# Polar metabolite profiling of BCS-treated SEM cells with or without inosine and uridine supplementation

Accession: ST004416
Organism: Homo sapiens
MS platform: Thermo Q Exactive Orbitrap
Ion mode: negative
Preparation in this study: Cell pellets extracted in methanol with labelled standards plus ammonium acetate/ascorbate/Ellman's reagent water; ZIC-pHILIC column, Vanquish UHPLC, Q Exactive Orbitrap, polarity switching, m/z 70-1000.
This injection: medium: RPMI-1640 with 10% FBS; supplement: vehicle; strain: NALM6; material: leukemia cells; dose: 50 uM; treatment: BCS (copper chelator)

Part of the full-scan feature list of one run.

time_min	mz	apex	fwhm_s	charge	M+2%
9.01	267.072	1.2e6	17	-	-
9.01	330.052	3.1e5	10	-	-
9.01	189.041	3.0e5	17	-	-
9.01	297.882	1.8e5	21	-	-
9.03	294.049	1.6e6	15	1	-
9.03	191.011	4.1e5	10	-	-
9.03	147.024	3.0e5	9	-	-
9.03	467.084	2.9e5	30	-	-
9.03	210.029	2.4e5	14	-	-
9.03	312.172	2.0e5	20	-	-
9.03	379.006	1.6e5	6	-	-
9.03	510.077	1.5e5	5	-	-
9.04	73.029	1.5e6	6	-	-
9.04	331.048	1.2e6	10	1	-
9.04	529.085	5.0e5	15	-	-
9.04	219.052	3.5e5	22	-	-
9.04	327.034	2.5e5	20	-	-
9.04	136.005	2.3e5	43	-	-
9.06	311.062	4.2e5	20	-	-
9.06	129.015	3.0e5	8	-	-
9.06	481.039	2.6e5	14	-	-
9.06	407.043	2.6e5	14	-	-
9.06	235.046	1.7e5	7	-	-
9.06	165.061	1.6e5	12	-	-
9.08	606.074	1.7e6	14	1	-
9.08	258.038	5.3e5	9	-	-
9.08	193.036	4.2e5	25	-	-
9.08	471.025	3.0e5	16	-	-
9.08	383.064	2.4e5	15	-	-
9.08	117.016	2.4e5	5	-	-
9.08	382.050	2.2e5	16	-	-
9.08	303.053	1.9e5	10	-	-
9.10	80.965	1.1e6	201	-	-
9.10	320.062	4.2e5	39	-	-
9.10	409.008	2.6e5	20	-	-
9.10	130.089	2.5e5	25	-	-
9.10	564.964	1.8e5	16	-	-
9.12	183.971	8.7e5	22	-	-
9.12	345.023	8.6e5	14	-	-
9.12	168.992	7.2e5	13	-	-
9.12	339.959	6.4e5	18	-	-
9.12	346.046	5.6e5	12	-	-
9.12	613.142	5.6e5	15	1	-
9.12	364.057	5.1e5	10	-	-
9.12	382.965	4.3e5	20	-	-
9.12	541.085	3.8e5	46	-	-
9.12	302.533	2.5e5	21	-	-
9.12	359.062	2.5e5	16	-	-
9.12	191.057	2.2e5	15	-	-
9.12	189.053	2.1e5	26	-	-
9.12	333.027	1.3e5	7	-	-
9.12	309.019	1.2e5	5	-	-
9.14	227.961	7.6e5	20	-	-
9.14	218.031	3.1e5	20	-	-
9.14	601.035	2.9e5	16	-	-
9.14	583.025	2.7e5	20	-	-
9.14	353.053	2.6e5	12	-	-
9.14	149.047	2.2e5	10	-	-
9.14	178.993	2.0e5	12	-	-
9.14	289.020	1.7e5	15	-	-
9.14	381.542	1.6e5	15	-	-
9.14	81.046	1.6e5	16	-	-
9.14	351.038	1.4e5	10	-	-
9.14	142.016	1.4e5	46	-	-
9.16	465.069	1.7e5	17	-	-
9.18	238.979	2.2e5	15	-	-
9.18	266.060	1.7e5	8	-	-
9.18	334.046	1.7e5	17	-	-
9.18	422.996	1.6e5	8	-	-
9.18	103.040	1.5e5	16	-	-
9.18	149.038	1.5e5	22	-	-
9.20	361.018	1.4e6	14	1	-
9.20	147.025	6.6e5	10	-	-
9.20	253.050	5.1e5	13	-	-
9.20	559.097	3.8e5	22	-	-
9.20	86.033	2.9e5	22	-	-
9.20	146.983	2.7e5	13	-	-
9.20	190.949	2.7e5	12	-	-
9.20	129.058	2.0e5	17	-	-
9.20	173.027	1.9e5	17	-	-
9.20	251.018	1.5e5	24	-	-
9.20	143.109	1.3e5	46	-	-
9.22	191.011	9.6e5	13	-	-
9.22	586.992	4.6e5	14	-	-
9.22	585.076	3.7e5	13	-	-
9.22	229.987	2.2e5	8	-	-
9.22	147.020	2.1e5	27	-	-
9.22	442.053	1.2e5	16	-	-
9.24	217.016	9.3e5	23	-	-
9.24	523.073	7.4e5	36	1	-
9.24	147.036	5.9e5	22	-	-
9.24	755.079	3.7e5	16	-	-
9.24	383.066	2.2e5	8	-	-
9.24	259.046	1.9e5	9	-	-
9.24	362.993	1.8e5	32	-	-
9.24	154.982	1.4e5	10	-	-
9.24	338.975	1.2e5	16	-	-
9.26	110.026	1.0e6	141	-	-
9.26	348.044	9.5e5	12	-	-
9.26	211.035	8.2e5	21	-	-
